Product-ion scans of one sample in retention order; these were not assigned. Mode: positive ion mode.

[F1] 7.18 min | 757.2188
184.0709,1.00
185.0859,0.11
616.5740,0.05
616.6020,0.14

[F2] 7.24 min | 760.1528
86.0968,0.01
124.9995,0.03
184.0732,1.00
185.0752,0.08
741.6290,0.02
742.6318,0.02
758.2137,0.01

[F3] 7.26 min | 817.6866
184.0732,0.14
185.0766,0.01
186.0778,0.01
465.3458,0.02
634.6072,0.02
655.6035,0.01
758.5242,0.01
758.6013,0.04
759.5566,0.01
759.6382,0.18
761.5886,0.05
799.6461,0.01
815.0261,0.01
817.6762,1.00

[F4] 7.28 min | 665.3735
215.1418,0.06
241.0671,0.03
259.0725,0.04
271.2061,0.07
279.1154,0.06
297.1249,0.04
335.1810,0.10
361.0986,0.05
549.2452,0.03
549.2719,0.03
567.2710,0.20
605.3160,1.00
623.3297,0.65
665.3714,0.24

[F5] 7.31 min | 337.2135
55.0541,0.03
59.0628,1.00
69.0747,0.04
81.0726,0.05
95.0870,0.02
109.0965,0.02
119.0856,0.01
121.1025,0.02
123.1192,0.01
147.1184,0.02
263.2472,0.07
279.0973,0.02
337.2134,0.34

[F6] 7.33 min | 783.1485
125.0006,0.04
184.0735,1.00
185.0755,0.11
642.5380,0.05
642.5690,0.07
724.5244,0.03
764.6506,0.06
765.6400,0.07
780.5435,0.06

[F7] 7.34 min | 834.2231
184.0716,0.09
223.0629,0.03
266.9953,0.02
281.0508,0.06
341.0171,0.03
355.0695,0.20
371.1007,0.25
429.0897,0.07
445.1204,0.09
650.5870,0.09
651.5910,0.18
774.5750,0.10
775.5807,0.30
834.2223,1.00

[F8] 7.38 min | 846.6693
184.0735,0.11
788.6201,1.00
846.6572,0.43

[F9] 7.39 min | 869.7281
184.0725,0.15
810.5999,0.01
811.5979,0.10
811.6707,1.00

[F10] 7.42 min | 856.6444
184.0733,0.10
673.5249,0.01
796.6415,0.03
797.5209,0.01
797.6317,0.01
798.6391,0.27
856.6469,1.00

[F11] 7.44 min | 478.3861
88.0776,0.03
88.1126,1.00
337.2864,0.03
478.3900,0.89

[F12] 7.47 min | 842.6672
184.0726,0.09
185.0726,0.01
186.0787,0.01
659.5613,0.01
755.5730,0.01
783.5211,0.01
783.5491,0.01
784.5884,0.26
786.6050,0.17
842.6566,1.00

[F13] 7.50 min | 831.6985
184.0736,0.21
773.6584,0.25
813.6920,0.01
831.6965,1.00

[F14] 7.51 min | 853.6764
184.0739,0.02
670.6089,0.08
736.5618,0.01
793.5305,0.02
794.5250,0.04
794.6041,0.11
795.6223,0.06
796.6514,0.01
850.9514,0.01
853.6744,1.00

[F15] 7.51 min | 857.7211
184.0738,0.14
797.6436,0.04
798.6405,0.04
799.6597,1.00

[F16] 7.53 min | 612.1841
312.2660,0.10
313.2694,0.17
314.2776,0.21
315.2811,0.09
337.2754,0.11
338.2782,0.22
339.2890,0.15
340.2957,0.12
355.0707,0.09
357.0707,0.15
576.5166,0.10
577.5125,1.00
595.5233,0.09
612.1852,0.66

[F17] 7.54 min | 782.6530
184.0733,1.00
262.2542,0.18
577.5128,0.07
584.5843,0.09
599.4993,0.17
602.5922,0.38
641.5885,0.16
664.4666,0.06
723.4999,0.23
723.5446,0.05
723.5798,0.05
764.6430,0.96

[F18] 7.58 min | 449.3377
59.0623,0.51
118.9174,0.02
162.9429,0.02
162.9595,0.02
184.0715,0.04
262.2555,0.03
410.2984,0.07
419.3121,0.49
419.8134,0.12
449.3387,1.00

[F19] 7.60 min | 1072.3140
266.9993,0.02
281.0518,0.07
297.0812,0.02
341.0186,0.07
355.0712,0.25
371.1023,0.25
429.0903,0.17
445.1207,0.19
503.1100,0.09
519.1395,0.04
577.1328,0.03
1021.2440,0.02
1037.2745,0.21
1072.3108,1.00

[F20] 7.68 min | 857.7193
184.0737,0.16
781.6849,0.01
797.1229,0.01
799.6711,1.00
813.6859,0.01
857.7228,0.27

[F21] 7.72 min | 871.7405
184.0733,0.14
813.6889,1.00
871.7424,0.16

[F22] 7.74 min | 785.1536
184.0728,1.00
185.0728,0.03
185.0850,0.03
644.5791,0.04
726.5040,0.05
760.5695,0.03
767.6407,0.05
782.5750,0.02
783.1649,0.03

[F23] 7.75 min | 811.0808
184.0729,0.14
626.5804,0.09
627.5890,0.69
628.5906,0.05
750.5692,0.05
750.5992,0.04
751.5827,1.00
752.5878,0.16
808.0666,0.02

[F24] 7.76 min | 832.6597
184.0739,0.11
385.2777,0.01
612.6071,0.01
627.5383,0.02
630.6292,0.02
634.6202,0.01
649.5209,0.04
652.6291,0.04
670.6343,0.14
691.6097,0.04
773.5197,0.06
774.6423,0.66
803.1288,0.03
832.6653,1.00

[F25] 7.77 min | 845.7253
184.0732,0.15
787.5951,0.02
787.6719,1.00
845.7217,0.25

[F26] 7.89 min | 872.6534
184.0725,0.08
185.0769,0.01
667.6048,0.01
689.5866,0.04
812.6833,0.01
813.5811,0.16
813.6880,0.04
814.6911,0.73
872.6573,1.00

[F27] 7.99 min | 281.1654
93.0330,0.02
94.0378,0.02
121.0278,0.03
122.0294,0.05
123.0305,0.03
149.0226,0.52
150.0264,0.85
151.0287,1.00
205.0872,0.05
206.0890,0.09
207.0899,0.18
281.1646,0.21

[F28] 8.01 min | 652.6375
59.0618,0.10
337.2811,0.03
355.2883,0.35
379.2854,0.23
381.2982,0.04
407.3192,0.07
435.3495,0.10
491.4161,0.03
519.4402,0.04
547.4819,0.09
575.5115,0.09
617.5524,0.08
635.6201,0.03
652.6314,1.00

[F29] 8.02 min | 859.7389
184.0733,0.12
801.6870,1.00
859.7333,0.30

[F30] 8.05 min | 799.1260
184.0753,1.00
391.2960,0.22
392.2766,0.12
600.5881,0.15
617.4882,0.13
618.6338,0.34
619.6207,0.19
636.6492,0.10
739.4572,0.14
740.4669,0.24
780.6589,0.37
780.6923,0.07
781.6629,0.30
781.7081,0.25

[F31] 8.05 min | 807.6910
184.0724,0.03
388.2940,0.01
624.4850,0.01
624.5110,0.01
624.5605,0.02
624.6263,0.05
643.5258,0.02
666.6028,0.01
725.5527,0.01
748.5071,0.02
748.5632,0.03
748.6181,0.15
801.6517,0.01
807.6910,1.00

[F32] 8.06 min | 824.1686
146.9809,0.02
184.0738,0.06
640.6031,0.50
641.6063,0.54
683.6010,0.02
764.5943,0.78
765.5986,1.00
806.6853,0.02
821.0530,0.02
822.0618,0.02
824.1606,0.05

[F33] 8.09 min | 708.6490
88.0751,0.10
88.1141,1.00
318.1172,0.15
495.2552,0.08
551.3440,0.40
593.5627,0.12
602.5920,0.32
603.5846,0.18
607.3699,0.09
620.5729,0.09
663.4525,0.52
663.4724,0.21
667.2431,0.19
673.6587,0.16

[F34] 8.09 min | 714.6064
147.1160,0.03
149.1289,0.02
311.2233,0.03
339.2829,0.06
339.2957,0.04
369.3530,0.24
415.3264,0.14
551.4854,0.05
679.5537,0.07
679.5790,0.15
679.6211,0.03
697.5566,0.04
697.5891,0.17
714.6140,1.00

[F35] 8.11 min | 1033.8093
413.2686,0.25
642.5803,0.04
643.5291,1.00
1033.8102,0.65

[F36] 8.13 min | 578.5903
109.1003,0.01
207.0947,0.01
266.2814,0.16
284.2893,0.08
301.1364,0.13
312.3260,0.09
537.4751,0.01
560.5723,0.29
561.5109,0.03
561.5393,0.07
578.5860,1.00

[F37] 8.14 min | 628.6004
250.2476,0.02
252.2625,0.01
262.2525,0.10
264.2679,0.12
280.2621,0.02
282.2842,0.01
340.2964,0.02
411.3486,0.12
439.3765,0.07
593.5438,0.10
610.5753,0.02
610.5945,0.03
611.3685,0.01
628.5957,1.00

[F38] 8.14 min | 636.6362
250.2549,0.06
264.2685,0.35
282.2798,0.10
337.2710,0.06
339.2865,0.06
339.2972,0.05
600.6129,0.11
601.5214,0.26
601.6204,0.05
618.6210,1.00
618.6824,0.04
619.5595,0.11
619.6130,0.04
636.6353,0.38

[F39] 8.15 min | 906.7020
184.0758,0.02
628.5667,0.02
765.5962,0.03
821.6585,0.02
824.6580,0.05
824.6884,0.05
846.6332,0.02
847.5953,0.02
848.6401,0.03
850.6782,0.02
871.6862,0.02
871.7225,0.02
889.7202,0.01
906.6994,1.00

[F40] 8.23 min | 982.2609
223.0632,0.01
266.9963,0.01
281.0506,0.03
297.0842,0.01
341.0173,0.04
355.0702,0.11
371.1010,0.14
429.0894,0.06
445.1225,0.10
503.1084,0.01
519.1369,0.02
521.1198,0.01
982.2660,1.00

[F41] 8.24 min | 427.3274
86.0986,0.01
105.0293,0.01
118.9181,0.02
139.1136,0.02
162.9462,0.06
184.0738,0.02
185.1147,0.05
222.0118,0.03
222.0209,0.01
264.2679,0.10
383.1863,0.03
418.3274,0.24
427.3286,1.00

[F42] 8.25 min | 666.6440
59.0631,0.04
282.2751,0.02
337.2770,0.02
369.3337,0.03
369.3521,0.04
553.3488,0.02
610.4001,0.01
630.6071,0.02
631.5669,0.38
631.6473,0.04
648.6280,0.12
649.5676,0.04
649.6183,0.02
666.6440,1.00

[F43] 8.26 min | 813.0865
184.0734,1.00
185.0764,0.12
264.2577,0.09
264.2753,0.13
278.2835,0.12
614.6082,0.10
632.6228,0.45
650.6700,0.17
787.6000,0.08
788.6501,0.08
794.6895,0.77
794.7306,0.11
808.5688,0.08
809.6437,0.36

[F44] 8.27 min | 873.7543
184.0731,0.13
815.7044,1.00
873.7554,0.20

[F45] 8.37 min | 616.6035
248.2415,0.02
262.2531,0.12
280.2657,0.03
283.2600,0.02
313.2731,0.05
314.2779,0.09
315.2807,0.06
341.3017,0.04
342.3087,0.11
343.3109,0.09
580.5333,0.05
581.5396,1.00
599.5520,0.04
616.5977,0.66

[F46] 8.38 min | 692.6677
59.0616,0.05
301.1414,0.11
302.1405,0.08
395.3152,0.02
413.2635,0.25
414.2722,0.39
454.4196,0.03
616.6037,0.03
657.5715,0.01
657.5966,0.02
674.6428,0.05
675.6073,0.01
690.4485,0.01
692.6658,1.00

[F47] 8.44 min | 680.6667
59.0625,0.15
381.3013,0.07
383.3147,0.08
407.3210,0.03
439.2034,0.02
463.3784,0.03
495.2663,0.10
547.4727,0.02
551.3297,0.12
575.5039,0.03
604.6068,0.05
607.3922,0.18
663.4562,0.53
680.6683,1.00

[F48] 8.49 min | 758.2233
147.0658,0.02
184.0730,0.04
207.0327,0.02
221.0838,0.05
267.0009,0.01
281.0517,0.21
295.1031,0.01
326.9653,0.02
341.0189,0.10
355.0717,0.08
415.0371,0.07
429.0904,0.13
503.1094,0.19
758.2239,1.00

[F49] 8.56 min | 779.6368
132.1367,0.07
193.0148,0.02
221.0518,0.04
474.3389,0.03
492.3435,0.02
672.6056,0.03
714.6027,0.02
726.6170,0.04
743.4575,0.04
743.5026,0.02
744.6259,0.19
762.6240,0.02
762.6490,0.02
779.6412,1.00

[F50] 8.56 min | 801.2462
59.0626,0.07
124.9973,0.04
184.0734,1.00
219.1745,0.09
783.6793,0.10
801.2444,0.90

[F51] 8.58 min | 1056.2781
223.0625,0.01
267.0002,0.01
281.0514,0.03
297.0836,0.01
341.0197,0.03
355.0706,0.10
371.1011,0.14
429.0905,0.06
445.1205,0.09
503.1057,0.01
519.1397,0.02
1052.9006,0.01
1056.2820,1.00

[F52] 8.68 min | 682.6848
369.3528,0.08
383.3188,0.14
411.3486,0.18
437.3646,0.13
439.3757,0.26
465.3964,0.70
493.4241,0.43
496.2693,0.09
521.4560,0.07
553.3346,0.14
609.3975,0.24
619.6190,0.12
665.4618,1.00
682.6757,0.72

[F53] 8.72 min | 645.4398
147.1143,0.01
264.2673,0.01
265.2714,0.01
279.2955,0.01
290.2936,0.01
367.3556,0.01
369.3501,0.04
383.2298,0.01
401.2161,0.01
439.2754,0.01
589.3964,0.01
627.6335,0.01
643.4940,0.01
645.4453,1.00

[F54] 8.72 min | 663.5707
262.2534,0.04
263.2540,0.03
265.2762,0.02
369.3510,0.17
383.1375,0.08
439.2052,0.22
491.4654,0.03
495.2665,0.71
551.3284,0.89
607.3925,1.00
627.6297,0.06
645.5610,0.08
645.6389,0.44
663.5633,0.80

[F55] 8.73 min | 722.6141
59.0632,0.05
161.1331,0.03
273.2610,0.03
301.2213,0.03
319.2230,0.03
369.3518,1.00
579.3535,0.04
607.5729,0.05
663.4494,0.05
687.5475,0.04
687.5856,0.06
705.5046,0.23
705.5667,0.04
722.6100,0.42

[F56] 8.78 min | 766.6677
88.1132,0.12
102.1284,0.04
184.0731,0.04
282.2818,0.01
493.4087,0.02
552.3230,0.03
577.5285,0.02
581.5359,0.05
625.5270,0.02
665.4784,0.02
684.6325,0.06
706.5240,0.03
749.5123,0.04
766.6744,1.00

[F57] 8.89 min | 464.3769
74.0981,0.73
149.0215,0.05
223.0690,0.06
310.3158,0.05
342.0145,0.03
343.0192,0.08
413.8223,0.04
447.0981,0.08
447.1369,0.09
464.3765,1.00

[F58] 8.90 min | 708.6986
59.0624,0.17
264.2682,0.01
409.3323,0.04
411.3473,0.13
435.3478,0.12
437.3679,0.02
463.3823,0.01
491.4101,0.01
547.4754,0.01
575.5067,0.10
603.5345,0.03
632.6312,0.07
650.6445,0.02
708.6981,1.00

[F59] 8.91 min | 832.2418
207.0313,0.01
221.0842,0.06
266.9984,0.02
281.0518,0.11
295.1027,0.01
341.0185,0.04
355.0707,0.31
400.9863,0.01
415.0363,0.04
429.0894,0.06
503.1079,0.06
577.1274,0.03
815.2219,0.02
832.2437,1.00

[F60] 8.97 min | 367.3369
88.0808,0.01
88.1124,1.00
89.1154,0.31
145.0968,0.01
159.1185,0.02
161.1327,0.01
255.2112,0.01
280.0896,0.01
322.3081,0.05
367.3392,0.26

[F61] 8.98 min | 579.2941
301.1420,1.00
579.2943,0.19

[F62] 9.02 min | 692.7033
59.0621,0.07
264.1807,0.03
301.1402,0.30
302.1459,0.16
339.2960,0.01
347.1823,0.04
403.2539,0.02
413.2673,0.55
414.2693,1.00
460.3107,0.02
657.5975,0.01
657.6650,0.02
686.6491,0.03
692.7018,0.93

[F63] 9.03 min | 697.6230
293.2096,0.18
294.2156,0.10
311.2199,0.15
312.2220,0.11
369.3495,0.69
370.3534,1.00
397.3348,0.11
398.3344,0.13
423.3377,0.10
424.3474,0.09
564.5078,0.13
592.5449,0.10
652.6651,0.11
679.6828,0.47

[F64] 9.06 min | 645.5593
135.1145,0.02
147.1182,0.03
149.1317,0.02
161.1314,0.04
175.1473,0.02
189.1602,0.02
243.2088,0.03
259.2408,0.02
277.2147,0.08
287.2754,0.02
367.3385,0.12
369.2729,0.02
369.3520,0.93
645.5594,1.00

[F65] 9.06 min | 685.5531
183.1730,0.03
317.2087,0.04
369.3499,0.02
411.3467,0.13
412.3497,0.19
439.3779,0.33
440.3818,0.63
467.4092,0.47
468.4126,1.00
495.4388,0.10
496.4438,0.27
523.4760,0.01
524.4737,0.05
683.4268,0.02

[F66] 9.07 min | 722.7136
59.0619,0.11
423.3415,0.02
425.3652,0.14
449.3585,0.06
451.3862,0.03
463.3831,0.06
465.4016,0.03
477.3996,0.03
479.4079,0.03
561.4893,0.03
575.5125,0.09
589.5145,0.03
705.4940,0.03
722.7112,1.00

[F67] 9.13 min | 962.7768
285.2210,0.01
309.2226,0.02
339.2951,0.01
599.5026,0.03
601.5241,0.21
623.5035,0.03
625.5192,0.07
627.5292,0.01
645.4945,0.03
647.4957,0.02
927.7477,0.41
944.7794,0.02
945.7675,0.01
962.7725,1.00

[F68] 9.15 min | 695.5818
147.1174,0.01
161.1319,0.01
259.2434,0.01
309.2396,0.03
327.2494,0.06
369.3518,0.18
408.2608,0.01
579.5334,0.01
580.5370,0.35
660.5773,0.01
660.6725,0.01
677.6397,0.01
693.3760,0.01
695.5880,1.00

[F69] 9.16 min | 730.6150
161.1332,0.04
184.0737,0.04
203.1805,0.03
233.2193,0.02
243.2099,0.03
257.2265,0.02
259.2440,0.02
327.2264,0.03
327.2413,0.03
367.3335,0.03
369.3522,1.00
695.5574,0.06
695.5839,0.23
730.6187,0.43

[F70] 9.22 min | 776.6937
88.1132,0.30
119.0286,0.07
360.3502,0.16
503.3691,0.13
577.5244,0.56
640.6278,1.00
675.6434,0.08
675.6697,0.41
680.6211,0.15
716.5925,0.09
741.6296,0.09
758.5985,0.08
759.7003,0.19
759.7933,0.07

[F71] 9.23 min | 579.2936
301.1414,1.00
579.2926,0.21

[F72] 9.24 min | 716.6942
59.0626,0.18
282.2809,0.01
575.5112,0.01
600.4941,0.01
609.2590,0.01
639.6230,0.01
699.5081,0.01
699.6169,0.01
714.4296,0.01
716.6928,1.00

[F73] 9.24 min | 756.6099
184.0734,0.01
337.2423,0.12
360.3505,0.01
397.2935,0.01
636.5316,0.01
696.5852,0.29
756.6088,1.00

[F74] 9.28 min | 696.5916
293.2061,0.02
297.2474,0.02
311.2194,0.03
339.2878,0.09
369.3534,0.26
397.3690,0.12
411.3763,0.01
425.3946,0.02
425.4124,0.01
581.5424,0.09
661.6162,0.46
679.5778,0.02
679.6168,0.01
696.6012,1.00

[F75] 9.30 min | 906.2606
207.0325,0.01
221.0849,0.04
267.0008,0.01
281.0520,0.05
295.1056,0.02
341.0193,0.06
355.0717,0.15
369.1265,0.01
415.0396,0.01
429.0908,0.23
503.1084,0.03
577.1274,0.01
889.2461,0.02
906.2631,1.00

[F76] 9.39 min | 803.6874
59.0624,0.03
184.0735,0.02
413.2682,0.57
504.5068,0.01
718.6060,0.02
743.4637,0.02
743.6306,0.02
767.6394,0.01
785.7512,0.10
803.6878,1.00

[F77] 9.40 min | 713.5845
183.1738,0.02
211.2044,0.01
345.2408,0.02
439.3790,0.33
440.3826,0.52
467.4108,0.29
468.4137,0.53
495.4423,0.44
496.4454,1.00
523.4708,0.07
524.4761,0.20
552.5056,0.01
711.3640,0.01

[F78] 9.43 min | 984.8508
59.0651,0.01
88.1130,0.04
603.5416,0.01
673.5141,0.07
780.5416,0.01
820.6700,0.01
899.7719,0.01
924.7568,0.02
926.7792,0.01
967.7131,0.02
981.6276,0.01
981.7067,0.01
981.7598,0.01
984.8525,1.00

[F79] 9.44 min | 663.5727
135.1156,0.02
147.1151,0.02
161.1317,0.02
179.1467,0.03
243.2097,0.03
259.2442,0.02
277.2174,0.14
295.2258,0.32
369.3527,1.00
439.2047,0.10
495.2654,0.36
551.3244,0.42
607.3914,0.50
663.5657,0.78

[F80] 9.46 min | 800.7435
184.0715,0.17
262.2501,0.09
264.2679,0.24
479.4138,0.22
501.4088,0.11
502.5011,0.17
503.4016,0.09
520.5117,0.61
527.4080,0.10
599.5043,0.28
718.5966,0.22
718.6298,0.10
782.5625,0.11
782.7385,1.00

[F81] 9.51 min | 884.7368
571.4728,0.01
573.4889,0.35
575.5047,0.49
587.4656,0.01
597.4842,0.01
599.4981,0.02
601.5198,0.05
611.4707,0.02
613.4877,0.01
625.5217,0.04
849.7024,0.02
866.7726,0.01
867.7107,0.17
884.7415,1.00

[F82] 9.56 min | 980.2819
147.0651,0.01
207.0319,0.01
221.0843,0.06
281.0512,0.12
295.1035,0.03
341.0190,0.06
355.0707,0.13
369.1234,0.02
415.0384,0.03
429.0900,0.20
503.1095,0.18
963.2551,0.04
977.1451,0.01
980.2807,1.00

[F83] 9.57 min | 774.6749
161.1336,0.02
184.0728,0.03
495.2744,0.01
501.3942,0.17
546.4467,0.01
551.5051,0.40
574.5099,0.01
602.5228,0.02
739.6917,0.01
756.6580,0.02
757.7276,0.01
774.6635,1.00

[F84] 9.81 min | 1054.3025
207.0319,0.01
221.0835,0.05
266.9992,0.01
281.0511,0.09
295.1033,0.03
341.0177,0.03
355.0704,0.20
369.1220,0.02
415.0353,0.03
429.0893,0.12
503.1079,0.11
577.1255,0.04
1037.2719,0.05
1054.2964,1.00

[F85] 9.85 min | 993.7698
88.1128,0.02
116.1417,0.03
672.5049,0.02
823.7095,0.06
873.7123,0.07
875.6909,0.02
899.7220,0.10
911.7218,0.04
924.6967,0.04
933.6292,0.06
933.6804,0.03
933.7308,0.07
949.7292,0.03
993.7770,1.00

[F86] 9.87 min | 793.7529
493.4273,0.26
494.4293,0.41
495.4422,0.64
496.4456,1.00
519.4423,0.52
520.4454,0.98
522.4614,0.41
547.4735,0.23
548.4775,0.52
550.4911,0.22
575.5042,0.35
576.5084,0.89
578.5248,0.26
604.5403,0.22

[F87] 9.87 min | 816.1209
184.0721,1.00
495.4472,0.16
496.4663,0.22
517.4266,0.14
519.4332,0.20
520.4534,0.17
521.4521,0.09
543.4324,0.13
543.4507,0.13
549.4911,0.11
575.4987,0.15
577.5184,0.91
758.5560,0.17
758.5851,0.13

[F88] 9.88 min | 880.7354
149.1319,0.01
197.0802,0.17
237.1114,0.01
263.1258,0.01
535.4722,0.06
559.4761,0.02
561.4888,0.02
575.4987,0.02
623.5072,0.02
798.6685,0.02
845.6885,0.01
862.8032,0.03
863.6907,0.22
880.7289,1.00

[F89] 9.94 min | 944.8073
203.1793,0.06
269.2262,0.06
287.2378,0.06
337.2748,0.12
339.2896,0.10
597.4864,0.10
599.5043,0.46
621.4891,0.05
623.5042,1.00
625.5201,0.45
645.4885,0.14
647.5044,0.22
649.5208,0.10
927.7454,0.43

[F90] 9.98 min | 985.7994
59.0626,0.07
88.1125,0.16
619.4860,0.05
639.5031,0.15
900.7186,0.48
902.7450,0.07
903.7299,0.79
925.7155,1.00
926.6887,0.08
926.7356,0.05
927.7228,0.30
927.7564,0.21
941.6906,0.05
941.7303,0.14

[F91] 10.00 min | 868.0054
88.1133,0.29
523.4746,1.00
551.4844,0.38
563.8091,0.61
564.8130,0.30
580.5433,0.33
593.5139,0.42
594.5294,0.57
595.4744,0.42
601.5070,0.36
611.8755,0.36
623.5137,0.36
850.7403,0.95
850.7726,0.77

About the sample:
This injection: method: reversed-phase LC-MS positive mode QTOF; run type: pooled QC
Project: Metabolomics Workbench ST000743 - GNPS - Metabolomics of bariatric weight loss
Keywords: Metabolomics Workbench, ST000743, MS analysis
